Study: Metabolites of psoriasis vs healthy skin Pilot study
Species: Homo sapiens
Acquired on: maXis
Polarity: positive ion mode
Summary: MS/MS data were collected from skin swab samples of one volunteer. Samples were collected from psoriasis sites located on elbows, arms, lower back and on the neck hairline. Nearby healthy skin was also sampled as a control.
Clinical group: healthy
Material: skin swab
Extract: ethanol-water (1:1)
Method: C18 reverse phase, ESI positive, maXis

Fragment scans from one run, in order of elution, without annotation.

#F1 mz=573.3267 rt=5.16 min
135.0835  27% | 171.1026  26% | 189.1126  40% | 227.1304  35% | 243.1292  33% | 245.1245  26% | 369.2291  29% | 385.2275  29% | 408.1772  27% | 413.2141  100% | 553.3350  34% | 555.3144  38% | 556.3148  32% | 571.2816  54%

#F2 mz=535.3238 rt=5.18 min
99.0759  48% | 107.0791  46% | 173.1251  49% | 184.0692  75% | 197.1117  49% | 267.2104  61% | 309.0807  47% | 320.1310  51% | 377.2887  59% | 379.2490  49% | 415.2563  45% | 434.7630  49% | 533.3047  100% | 533.3651  54%

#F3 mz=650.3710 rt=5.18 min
111.0790  83% | 125.0983  76% | 163.1196  81% | 189.1091  100% | 223.0876  73% | 245.1351  92% | 247.0768  73% | 290.0828  83% | 338.1149  88% | 369.1852  75% | 494.2442  75% | 557.8288  74% | 569.3325  76% | 650.3793  78%

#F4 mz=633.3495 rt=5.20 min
113.0983  58% | 156.0730  57% | 209.1176  59% | 227.1326  74% | 245.1386  100% | 313.1623  61% | 415.2318  65% | 416.2455  55% | 417.2154  58% | 427.2847  67% | 445.2549  97% | 492.7649  62% | 592.2241  67% | 631.3489  75%

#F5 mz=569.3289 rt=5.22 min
119.0867  30% | 128.0798  39% | 151.1174  34% | 181.0903  30% | 199.1244  33% | 217.0686  29% | 245.1354  59% | 249.1811  31% | 272.1497  32% | 327.2807  38% | 397.1516  31% | 443.1388  32% | 567.3155  79% | 569.3237  100%

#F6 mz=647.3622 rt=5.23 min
95.0687  66% | 109.0672  90% | 161.0998  61% | 167.1122  57% | 198.0311  60% | 227.1260  100% | 419.1992  88% | 437.2721  59% | 441.2444  69% | 588.1913  65% | 593.3429  57% | 621.3340  66% | 645.3734  95% | 647.3710  76%

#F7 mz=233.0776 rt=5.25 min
111.0777  24% | 141.9794  34% | 155.0885  30% | 168.0952  39% | 173.0803  34% | 197.1145  22% | 202.1138  100% | 208.9881  21% | 215.1397  12% | 216.1293  22% | 217.1095  45% | 233.0804  83%

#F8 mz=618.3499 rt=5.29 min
113.0961  43% | 141.0949  44% | 175.0027  50% | 181.1196  43% | 184.0718  52% | 227.1327  100% | 267.1713  54% | 405.2104  46% | 431.2550  48% | 456.2319  74% | 458.0128  46% | 461.2092  57% | 505.2385  45% | 581.4510  67%

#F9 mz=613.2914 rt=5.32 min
105.0746  45% | 109.0651  42% | 149.1067  45% | 165.1290  46% | 213.1181  54% | 437.2205  66% | 446.2200  44% | 453.2605  44% | 527.5082  45% | 537.3290  45% | 561.3723  51% | 602.8468  65% | 611.3347  100% | 613.2860  92%

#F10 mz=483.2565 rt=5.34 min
99.0442  13% | 107.0873  15% | 149.1383  13% | 167.1122  13% | 205.0809  17% | 230.0475  16% | 238.1470  13% | 239.1260  13% | 259.1737  13% | 295.2283  16% | 357.2137  13% | 372.2118  14% | 449.2895  20% | 483.2554  100%

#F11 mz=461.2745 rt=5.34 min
83.0843  42% | 97.1049  41% | 125.1006  36% | 148.1155  40% | 167.1019  43% | 227.1279  100% | 227.1680  42% | 253.8851  45% | 261.1907  41% | 285.1908  44% | 307.1058  47% | 337.1798  37% | 361.1319  38% | 443.2647  72%

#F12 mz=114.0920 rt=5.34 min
113.0285  13% | 113.8394  16% | 113.9307  15% | 114.0623  17% | 114.0916  100% | 114.1430  8%

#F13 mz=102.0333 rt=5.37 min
88.0226  100% | 88.0861  20% | 97.0247  27%

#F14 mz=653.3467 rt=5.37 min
94.0749  44% | 133.1001  39% | 153.0921  42% | 185.0738  40% | 198.1373  59% | 203.1042  39% | 227.1439  45% | 275.1277  42% | 352.8198  49% | 437.1932  100% | 602.3681  44% | 636.3837  44% | 637.3469  44% | 651.3673  63%

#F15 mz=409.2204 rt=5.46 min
121.0297  25% | 122.0730  28% | 137.1069  24% | 189.1174  22% | 233.0605  21% | 235.0953  23% | 275.1984  23% | 279.2099  27% | 341.2109  27% | 391.2118  25% | 399.2026  26% | 402.8971  23% | 407.2356  25% | 409.2221  100%

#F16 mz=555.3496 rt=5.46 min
97.1325  38% | 113.0645  39% | 161.1326  36% | 175.1107  35% | 182.9409  47% | 183.1041  35% | 198.1431  36% | 201.0245  47% | 286.0174  35% | 317.2282  45% | 357.1875  35% | 459.0732  40% | 537.3437  38% | 553.3332  100%

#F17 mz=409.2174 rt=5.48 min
123.0391  38% | 144.1147  39% | 213.1733  37% | 225.1054  42% | 260.1541  39% | 265.1931  34% | 292.8797  36% | 297.2198  37% | 396.2847  39% | 400.1963  53% | 407.2415  54% | 407.2704  62% | 407.6957  36% | 409.2197  100%

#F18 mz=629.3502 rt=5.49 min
97.0973  56% | 149.0825  57% | 227.1322  100% | 237.1236  58% | 251.1307  65% | 291.2014  62% | 301.2052  59% | 427.2397  63% | 431.2885  59% | 457.3966  61% | 511.2624  60% | 611.3592  59% | 627.3495  60% | 627.3561  82%

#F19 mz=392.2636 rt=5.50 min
121.0274  31% | 157.0888  34% | 175.0895  29% | 201.1453  30% | 213.1111  29% | 247.0880  36% | 263.1025  31% | 269.0756  30% | 343.6644  31% | 357.2314  100% | 358.2347  62% | 359.2416  29% | 364.2186  34% | 390.2934  33%

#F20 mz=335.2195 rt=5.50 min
95.0512  28% | 125.0983  20% | 137.0905  21% | 160.0820  23% | 170.1635  20% | 184.0746  24% | 211.1751  24% | 265.0634  31% | 271.1700  16% | 290.1776  18% | 316.2834  15% | 333.1690  20% | 333.1980  14% | 335.2197  100%

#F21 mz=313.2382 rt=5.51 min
97.0639  50% | 134.0974  40% | 149.0568  100% | 165.0855  42% | 173.1196  59% | 183.1156  38% | 203.1552  50% | 233.1059  59% | 268.2678  37% | 270.2770  56% | 277.2222  36% | 278.2307  55% | 294.2078  54% | 295.2336  47%

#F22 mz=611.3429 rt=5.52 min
153.1192  58% | 163.0612  60% | 166.0909  55% | 201.0864  56% | 227.1710  51% | 236.0899  57% | 399.1826  50% | 450.2182  51% | 579.3109  54% | 597.3313  53% | 609.3291  100% | 609.3392  63% | 609.3821  57% | 611.3349  89%

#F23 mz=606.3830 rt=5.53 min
124.0444  58% | 157.0879  57% | 161.0947  59% | 167.1033  52% | 170.1117  55% | 189.1255  59% | 307.1545  56% | 312.2061  65% | 339.2087  53% | 357.1310  53% | 399.2422  58% | 483.7511  68% | 504.7830  56% | 604.3884  100%

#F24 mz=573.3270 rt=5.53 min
99.0521  33% | 149.0970  31% | 155.0143  33% | 163.1145  39% | 197.1564  31% | 227.1299  100% | 228.1368  31% | 245.1362  53% | 293.2062  36% | 469.3481  37% | 553.7935  34% | 555.3101  37% | 571.2476  33% | 573.3326  47%

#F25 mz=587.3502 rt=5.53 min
95.0823  60% | 107.0873  56% | 170.0909  62% | 191.1072  61% | 197.0754  80% | 205.0866  71% | 211.1491  59% | 213.1035  59% | 292.1927  62% | 366.2042  90% | 387.2371  100% | 411.2394  62% | 415.2378  75% | 435.1445  60%

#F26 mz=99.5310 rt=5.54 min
97.0267  100% | 97.5090  15% | 99.5316  83%

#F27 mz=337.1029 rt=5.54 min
107.0483  28% | 109.1067  29% | 123.0479  19% | 133.1002  23% | 139.0785  26% | 167.1071  23% | 169.1021  19% | 245.1433  24% | 247.2081  18% | 289.1458  22% | 297.0929  17% | 322.1974  21% | 335.2188  70% | 337.1070  100%

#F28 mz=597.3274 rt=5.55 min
95.0881  27% | 123.0832  34% | 146.0902  35% | 149.0897  34% | 165.0952  31% | 227.1336  43% | 228.1489  33% | 263.2800  30% | 511.2578  28% | 547.3752  44% | 579.2963  28% | 594.3516  33% | 595.3090  64% | 597.3215  100%

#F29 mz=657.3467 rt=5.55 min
91.0475  45% | 197.1132  33% | 227.1276  100% | 290.1845  35% | 308.3753  32% | 326.3102  45% | 337.0966  38% | 383.1732  34% | 415.2389  59% | 425.2613  49% | 437.3079  36% | 451.2385  48% | 621.4070  32% | 639.3692  32%

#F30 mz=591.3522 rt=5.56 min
125.0962  61% | 139.0762  59% | 171.1001  100% | 189.1111  53% | 227.1292  77% | 245.1357  53% | 257.1965  48% | 337.1046  94% | 344.3098  52% | 383.2339  77% | 385.2299  56% | 397.2508  59% | 401.2413  98% | 553.3821  48%

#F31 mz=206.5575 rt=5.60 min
105.0327  100% | 106.0347  24% | 115.1115  17% | 128.9635  21% | 147.1158  19% | 160.9933  41% | 174.0890  20% | 179.0029  60% | 180.0007  43% | 186.9395  39% | 195.0486  62% | 197.0131  23% | 202.0266  25% | 204.0526  39%

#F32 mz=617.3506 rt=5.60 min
149.0603  76% | 185.1202  42% | 241.1531  55% | 249.0466  39% | 295.1877  39% | 300.2919  36% | 397.2315  36% | 411.2292  53% | 415.2389  44% | 427.1949  39% | 429.2587  40% | 581.3272  100% | 581.3326  54% | 599.3621  55%

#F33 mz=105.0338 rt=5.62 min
92.8757  9% | 105.0332  100%

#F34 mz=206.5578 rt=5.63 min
95.0455  19% | 105.0331  100% | 148.0503  22% | 160.9864  21% | 163.1350  29% | 186.0462  25% | 188.1454  26% | 189.1256  28% | 190.0536  20% | 195.0532  44% | 196.0500  21% | 197.0104  39% | 204.0502  32% | 204.0859  19%

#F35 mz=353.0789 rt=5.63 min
115.1115  85% | 137.1023  100% | 139.0505  89% | 217.1654  74% | 227.1503  92% | 228.0650  77% | 232.7542  78% | 285.0669  83% | 297.1787  97% | 332.1940  74% | 336.2207  71% | 337.2093  77% | 341.1303  68% | 351.2165  83%

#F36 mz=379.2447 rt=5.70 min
123.0424  44% | 154.0827  33% | 187.1460  34% | 191.1486  33% | 201.1543  51% | 233.1031  44% | 259.1771  31% | 264.0839  31% | 265.0864  31% | 335.2227  33% | 337.0940  42% | 340.1910  39% | 359.1327  40% | 379.2484  100%

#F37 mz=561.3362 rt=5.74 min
101.0247  36% | 165.0978  37% | 209.1581  44% | 211.1269  44% | 227.1309  100% | 235.2234  33% | 253.1921  40% | 266.2172  33% | 338.2468  43% | 357.1614  33% | 375.2095  32% | 459.2673  38% | 559.3178  36% | 559.3602  34%

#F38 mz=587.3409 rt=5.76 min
155.1035  92% | 171.1062  100% | 209.1205  60% | 227.1257  99% | 245.1394  56% | 259.1577  59% | 263.1381  64% | 304.1795  57% | 319.7008  56% | 331.2415  57% | 333.1328  73% | 387.2348  77% | 559.2974  63% | 571.3381  73%

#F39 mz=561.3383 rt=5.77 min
118.0909  64% | 143.1083  60% | 164.0451  59% | 213.1094  85% | 214.2660  61% | 227.1318  87% | 245.1378  100% | 387.2309  86% | 455.2686  59% | 474.2274  55% | 529.3087  54% | 547.3671  58% | 553.2465  55% | 561.3359  84%

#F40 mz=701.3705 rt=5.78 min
95.0513  21% | 109.1025  23% | 137.1324  21% | 159.0800  22% | 209.1147  20% | 227.1430  22% | 282.1807  25% | 329.1355  25% | 405.2627  35% | 475.2887  23% | 653.3001  22% | 698.4314  35% | 699.4055  51% | 701.3730  100%

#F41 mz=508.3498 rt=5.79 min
153.1267  23% | 155.1055  22% | 159.1176  23% | 171.1036  21% | 204.1425  29% | 205.0895  24% | 207.0643  21% | 214.0856  20% | 227.1270  49% | 228.1279  21% | 245.0779  32% | 399.2377  100% | 400.2396  36% | 471.7501  26%

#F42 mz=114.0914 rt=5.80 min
98.6648  32% | 114.0920  100%

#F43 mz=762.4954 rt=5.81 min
227.1329  63% | 229.1289  58% | 363.2432  72% | 383.1733  71% | 427.2356  58% | 500.1045  57% | 569.3232  65% | 571.2006  58% | 587.2953  60% | 689.4362  59% | 709.4501  67% | 727.4625  100% | 759.4835  59% | 760.4127  80%

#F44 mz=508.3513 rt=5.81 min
112.0627  62% | 161.1352  57% | 167.1071  61% | 199.1490  57% | 227.1262  58% | 275.1589  59% | 309.1788  64% | 327.2342  62% | 363.1712  64% | 372.2092  71% | 375.2337  67% | 379.1873  72% | 386.2772  58% | 489.3203  100%

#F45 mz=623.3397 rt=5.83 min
119.0933  36% | 120.0933  33% | 127.0785  37% | 127.1076  34% | 189.1139  31% | 211.1262  32% | 239.1269  42% | 275.1656  40% | 295.1568  56% | 324.1560  39% | 367.2782  31% | 616.7989  35% | 621.3723  47% | 623.3374  100%

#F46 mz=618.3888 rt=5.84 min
121.1107  47% | 145.0470  48% | 167.1082  51% | 191.1019  45% | 227.1188  45% | 232.0572  46% | 355.2854  53% | 414.2730  46% | 479.3412  51% | 523.2891  61% | 553.3918  54% | 565.3623  59% | 583.3385  54% | 599.4208  100%

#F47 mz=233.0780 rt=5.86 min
121.0648  43% | 129.0898  35% | 169.0840  38% | 201.1374  43% | 216.0536  34% | 216.1237  26% | 218.1450  31% | 233.0783  100%

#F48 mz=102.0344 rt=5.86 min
79.0166  31% | 88.0238  100% | 97.0277  52% | 100.0338  28%

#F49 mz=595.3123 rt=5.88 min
99.0482  57% | 155.1134  72% | 195.1157  80% | 206.0871  59% | 224.0894  79% | 241.0859  68% | 267.1747  63% | 281.1598  65% | 351.2126  64% | 559.3607  62% | 561.3795  61% | 578.2967  63% | 580.4548  63% | 593.3364  100%

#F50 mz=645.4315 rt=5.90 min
153.0947  36% | 245.1432  53% | 276.0201  33% | 342.1957  33% | 361.2264  36% | 379.7060  33% | 397.2309  36% | 418.3328  36% | 443.2769  35% | 463.2096  34% | 609.2283  33% | 609.4080  100% | 610.4279  61% | 643.3336  36%

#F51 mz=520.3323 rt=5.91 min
76.0392  93% | 114.0920  97% | 127.0739  97% | 184.0708  81% | 197.1313  93% | 211.1405  81% | 233.1412  96% | 259.1737  91% | 267.2169  86% | 291.1504  89% | 333.2308  81% | 367.2414  86% | 377.1073  100% | 404.1709  83%

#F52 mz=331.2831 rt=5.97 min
109.0983  82% | 137.1418  85% | 149.0594  86% | 167.1096  86% | 191.0578  76% | 201.0188  72% | 253.2267  70% | 277.2501  76% | 289.2201  100% | 296.2573  69% | 297.2470  85% | 297.2813  68% | 299.0629  68% | 311.1497  100%

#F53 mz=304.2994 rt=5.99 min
85.0639  22% | 91.0543  56% | 131.0896  30% | 186.1519  23% | 212.2341  41% | 214.2340  22% | 224.0329  22% | 235.1654  26% | 252.1871  22% | 269.9276  45% | 270.9803  24% | 273.1477  24% | 277.8331  32% | 304.3023  100%

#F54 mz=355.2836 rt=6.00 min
123.1185  64% | 133.0636  56% | 152.1516  49% | 157.1029  53% | 177.1659  57% | 183.1023  44% | 213.1442  58% | 218.0920  48% | 239.1329  45% | 249.1498  56% | 261.1201  53% | 331.1911  100% | 353.1339  47% | 353.1951  53%

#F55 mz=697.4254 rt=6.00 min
85.0639  49% | 214.1351  44% | 216.1792  39% | 241.1384  39% | 249.8878  52% | 381.2727  52% | 391.3140  48% | 423.2974  46% | 501.3250  44% | 510.2110  40% | 525.2734  41% | 578.2346  39% | 614.4655  39% | 697.4336  100%

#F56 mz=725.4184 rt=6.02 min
151.0771  63% | 217.1246  59% | 219.1620  59% | 227.1287  74% | 229.1259  58% | 245.1527  67% | 298.1012  79% | 395.2169  58% | 437.2373  88% | 506.2852  58% | 670.6237  59% | 722.4832  69% | 723.3619  94% | 723.4177  100%

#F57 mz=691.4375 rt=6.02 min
109.1046  64% | 143.1069  61% | 165.0678  61% | 168.1031  71% | 187.1446  100% | 213.1124  63% | 272.2089  64% | 344.6863  65% | 476.3687  73% | 653.4579  61% | 688.4343  73% | 689.3605  66% | 689.4182  75% | 691.4324  65%

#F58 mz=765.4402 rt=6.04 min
161.0885  31% | 209.1176  40% | 267.1293  30% | 355.2702  37% | 367.2285  33% | 420.2502  32% | 485.3311  30% | 535.2943  29% | 565.2391  30% | 695.8818  30% | 741.3981  28% | 761.4391  30% | 763.4387  43% | 765.4432  100%

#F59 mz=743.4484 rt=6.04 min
99.0799  51% | 171.1018  45% | 227.1268  76% | 230.1863  47% | 293.2071  62% | 395.2129  50% | 398.2737  45% | 415.2387  100% | 425.2327  45% | 495.3279  47% | 512.2877  46% | 569.3423  47% | 709.4426  47% | 710.4203  71%

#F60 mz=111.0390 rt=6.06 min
88.0229  65% | 96.0113  100% | 97.0288  57% | 100.0381  63%

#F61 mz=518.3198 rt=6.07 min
104.1090  37% | 132.9880  42% | 146.9856  38% | 163.0792  41% | 181.1333  45% | 233.1093  37% | 336.2500  40% | 423.2063  39% | 459.2422  80% | 460.2563  54% | 489.2811  39% | 507.4972  44% | 516.5084  41% | 518.3180  100%

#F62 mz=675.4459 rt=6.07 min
143.0738  62% | 159.1003  48% | 205.1923  46% | 227.1384  50% | 244.0771  45% | 266.1006  49% | 375.2068  62% | 417.2078  55% | 427.2565  49% | 427.3633  55% | 485.3237  71% | 643.4223  46% | 672.4492  100% | 673.4327  66%

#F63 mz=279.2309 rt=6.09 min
95.0805  69% | 99.0484  97% | 107.0834  97% | 131.0830  100% | 137.1375  98% | 138.1379  74% | 151.1457  86% | 164.0454  89% | 174.1363  75% | 177.0841  85% | 201.0417  75% | 205.1025  71% | 233.1671  91% | 245.1951  86%

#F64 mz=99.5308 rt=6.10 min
79.0192  100% | 83.0481  69%

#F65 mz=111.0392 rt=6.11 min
87.0037  40% | 88.0231  100% | 96.0073  44% | 97.0366  11% | 111.0381  34%

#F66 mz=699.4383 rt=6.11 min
85.0658  54% | 161.0974  50% | 186.8389  49% | 297.2164  49% | 315.1463  55% | 483.2664  49% | 540.2087  66% | 591.1365  64% | 679.4559  63% | 684.3824  69% | 696.4134  64% | 697.3885  51% | 697.4045  100% | 697.4454  56%

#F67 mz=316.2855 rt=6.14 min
88.0751  27% | 105.0707  34% | 106.0870  74% | 149.0622  31% | 163.1350  28% | 209.1465  40% | 255.2324  50% | 261.1106  40% | 268.2939  32% | 297.2336  32% | 298.3098  100% | 299.2901  39% | 314.2295  31% | 316.2891  90%

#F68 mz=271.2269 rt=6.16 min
95.0901  36% | 99.0424  23% | 107.0833  26% | 123.1186  31% | 137.1326  24% | 141.1281  26% | 147.1205  34% | 151.1065  25% | 152.9276  25% | 155.0689  31% | 182.1943  31% | 207.2076  29% | 209.9033  33% | 271.2294  100%

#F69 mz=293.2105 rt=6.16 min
99.0800  48% | 135.1124  46% | 151.1065  57% | 203.0984  39% | 217.1508  44% | 221.1236  51% | 225.0399  22% | 229.0267  45% | 235.0497  42% | 237.2064  51% | 249.0747  32% | 271.2194  48% | 281.0534  44% | 293.2130  100%

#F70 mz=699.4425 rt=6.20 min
161.0949  14% | 186.1330  15% | 373.1188  13% | 377.2312  13% | 392.2310  13% | 393.2845  13% | 401.2048  14% | 437.9985  13% | 457.3346  21% | 481.3411  21% | 518.4346  13% | 696.4531  19% | 697.4282  35% | 699.4435  100%

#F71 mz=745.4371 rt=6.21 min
115.9791  40% | 171.1070  83% | 227.1285  100% | 229.1742  38% | 294.2388  38% | 397.2254  64% | 415.2349  45% | 539.3108  40% | 539.3589  42% | 557.3284  42% | 623.3711  39% | 709.2872  40% | 728.4286  46% | 743.4019  49%

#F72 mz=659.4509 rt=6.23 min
93.0386  49% | 125.0963  48% | 229.1627  48% | 257.1559  62% | 299.2005  59% | 435.3180  47% | 471.3067  49% | 487.3123  46% | 493.2682  50% | 623.4329  100% | 624.4376  73% | 641.4429  54% | 642.4384  62% | 657.3954  73%

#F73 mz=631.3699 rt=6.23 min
127.1210  45% | 144.1075  49% | 160.0795  43% | 169.0969  41% | 171.0985  100% | 217.1448  41% | 227.1286  70% | 255.1697  52% | 329.1837  42% | 398.2157  56% | 415.2336  70% | 443.2537  73% | 599.3523  55% | 613.3448  44%

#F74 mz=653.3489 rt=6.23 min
109.1067  39% | 125.0317  34% | 125.1006  34% | 166.0705  35% | 177.0945  33% | 187.1133  34% | 259.1482  32% | 465.2365  51% | 467.3241  36% | 539.3124  34% | 553.3822  35% | 637.4379  34% | 651.3580  60% | 653.3492  100%

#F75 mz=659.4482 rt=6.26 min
90.8959  40% | 187.0727  39% | 187.1325  42% | 189.1115  43% | 229.1591  66% | 323.1869  41% | 353.2201  73% | 429.2599  44% | 433.2520  54% | 435.3202  100% | 469.2754  66% | 483.3134  44% | 573.7884  40% | 591.4460  39%

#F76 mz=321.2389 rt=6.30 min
95.0843  37% | 111.0841  37% | 173.1171  40% | 176.1144  44% | 191.1018  33% | 206.1386  49% | 214.1322  34% | 216.7934  38% | 219.1179  42% | 219.8954  49% | 241.0890  30% | 299.1902  44% | 301.1396  33% | 321.2392  100%

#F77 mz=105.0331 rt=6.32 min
95.0514  20% | 105.0326  100%

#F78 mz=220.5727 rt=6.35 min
105.0330  100% | 114.0369  31% | 132.0543  37% | 167.0147  43% | 175.1108  35% | 179.1056  61% | 180.0780  41% | 201.1505  41% | 209.0620  93% | 213.9782  30% | 215.0205  47% | 215.0526  48% | 217.0190  46% | 218.0805  49%

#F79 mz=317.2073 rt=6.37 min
99.0819  31% | 115.0986  30% | 123.1163  27% | 125.1318  26% | 144.1529  33% | 151.1113  37% | 183.1400  31% | 189.1584  33% | 199.1658  27% | 203.1129  42% | 207.2246  24% | 263.2389  59% | 299.2109  26% | 317.2101  100%

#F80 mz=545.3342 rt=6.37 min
157.0849  47% | 171.1038  50% | 187.1487  45% | 227.1279  83% | 229.1410  42% | 254.1451  42% | 272.1565  45% | 308.1974  41% | 357.2253  47% | 362.2021  41% | 371.2515  82% | 401.2159  100% | 419.2891  44% | 525.3295  52%

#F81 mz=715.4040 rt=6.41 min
199.1040  23% | 201.1655  32% | 209.0458  22% | 277.2171  34% | 277.3197  24% | 309.2102  23% | 363.1750  34% | 397.2191  22% | 455.3744  100% | 469.3268  22% | 501.2698  27% | 651.3934  29% | 697.4459  34% | 713.4468  57%

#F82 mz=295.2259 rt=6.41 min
81.0708  30% | 95.0842  42% | 121.1019  32% | 125.1384  37% | 135.1178  40% | 152.1173  30% | 159.0776  43% | 198.1319  29% | 234.1270  41% | 243.0871  40% | 277.2120  57% | 286.0544  37% | 291.0047  33% | 295.2246  100%

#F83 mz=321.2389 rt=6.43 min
111.0778  34% | 115.0773  43% | 125.1451  32% | 133.1026  37% | 139.0270  31% | 205.1295  41% | 259.0811  34% | 271.2193  32% | 279.1469  31% | 280.1302  32% | 302.6906  32% | 303.1819  32% | 319.2142  35% | 321.2402  100%

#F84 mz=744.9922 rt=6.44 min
133.0867  52% | 168.1042  26% | 219.1150  29% | 227.1277  55% | 239.1514  25% | 248.2063  37% | 483.3641  35% | 484.3721  35% | 682.3452  29% | 735.9890  36% | 736.4865  37% | 739.4401  30% | 743.4395  30% | 744.9921  100%

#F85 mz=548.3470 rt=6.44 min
97.0659  38% | 131.0646  35% | 133.0867  100% | 163.1121  39% | 320.6863  39% | 337.2384  36% | 358.0748  35% | 377.2388  38% | 451.3669  48% | 503.3150  34% | 511.3523  54% | 512.3553  37% | 546.3822  34% | 548.3531  52%

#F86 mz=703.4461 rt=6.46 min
133.0850  56% | 177.1124  71% | 247.1989  30% | 259.1132  29% | 265.1623  35% | 291.2357  37% | 295.1637  32% | 385.2504  34% | 407.3428  28% | 525.3011  31% | 691.9585  35% | 694.4276  31% | 701.4619  69% | 703.4456  100%

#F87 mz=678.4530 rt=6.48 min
89.0573  47% | 133.0862  52% | 165.1675  31% | 247.2033  43% | 248.2064  28% | 317.2462  27% | 433.3099  28% | 507.8074  29% | 658.4786  36% | 669.9533  41% | 670.4292  30% | 672.4152  36% | 675.4278  46% | 678.4521  100%

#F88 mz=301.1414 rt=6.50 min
109.1004  51% | 113.0539  36% | 121.0997  55% | 129.0559  52% | 150.1377  62% | 195.1407  52% | 210.1336  35% | 237.1786  34% | 240.2408  38% | 263.0897  42% | 283.1850  38% | 285.2110  47% | 287.0773  38% | 301.1387  100%

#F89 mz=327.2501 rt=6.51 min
80.9437  10% | 111.0778  11% | 139.1090  12% | 148.1179  14% | 151.1528  14% | 179.1054  13% | 258.1985  12% | 261.0461  14% | 275.1522  12% | 292.1995  11% | 293.2028  14% | 309.2241  10% | 311.2164  12% | 327.2531  100%

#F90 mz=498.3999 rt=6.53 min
89.0609  24% | 97.1003  24% | 133.0868  84% | 135.0845  30% | 175.0737  31% | 227.1274  40% | 239.1458  28% | 267.1875  30% | 323.2578  49% | 333.1761  26% | 476.1078  25% | 481.3675  77% | 481.4302  32% | 498.3989  100%

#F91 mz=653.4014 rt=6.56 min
109.0631  21% | 111.1197  20% | 184.0768  30% | 221.1175  22% | 283.2270  21% | 309.1892  27% | 443.2770  20% | 493.2594  24% | 556.6136  27% | 621.4131  27% | 637.4030  47% | 637.5884  22% | 647.9253  22% | 653.4011  100%
